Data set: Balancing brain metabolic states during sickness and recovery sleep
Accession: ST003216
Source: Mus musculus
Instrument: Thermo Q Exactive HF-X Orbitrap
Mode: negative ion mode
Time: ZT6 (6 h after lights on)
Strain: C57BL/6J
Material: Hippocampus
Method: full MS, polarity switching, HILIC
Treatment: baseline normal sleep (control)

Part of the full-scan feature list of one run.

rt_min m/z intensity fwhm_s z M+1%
15.38 84.009 2.1e6 28 - -
15.40 143.107 3.6e6 7 - -
15.40 96.969 2.6e6 10 - -
15.40 174.974 9.7e5 6 - -
15.40 174.937 7.3e5 4 - -
15.40 174.963 3.7e5 19 - -
15.42 219.175 4.2e6 21 - -
15.42 94.990 2.0e6 7 - -
15.47 87.045 3.7e6 21 - -
15.47 96.969 2.5e6 9 - -
15.47 171.139 1.8e6 4 - -
15.47 350.930 3.7e5 107 - -
15.49 174.952 1.2e6 24 - -
15.49 112.985 6.3e5 69 - -
15.55 121.029 4.5e6 17 - -
15.55 143.107 3.9e6 14 - -
15.55 138.019 3.6e6 5 - -
15.55 94.990 2.8e6 6 - -
15.55 112.051 2.6e6 15 - -
15.55 171.139 1.9e6 20 - -
15.55 174.976 8.6e5 10 - -
15.55 174.962 6.5e5 12 - -
15.57 196.938 1.6e6 84 - -
15.57 174.938 9.4e5 20 - -
15.57 350.907 3.3e5 16 - -
15.59 129.092 2.5e6 9 - -
15.61 176.960 1.7e6 20 - -
15.62 174.975 9.1e5 15 - -
15.64 78.959 4.0e6 8 - -
15.66 94.980 4.6e6 12 - -
15.66 96.969 2.6e6 11 - -
15.66 158.925 3.4e5 32 - -
15.68 174.952 1.0e6 17 - -
15.70 112.051 2.2e6 9 - -
15.70 713.839 3.3e5 10 - -
15.72 138.019 3.8e6 12 - -
15.72 73.029 3.0e6 37 - -
15.72 129.092 2.7e6 10 - -
15.72 89.024 2.0e6 7 - -
15.72 93.001 1.2e6 7 - -
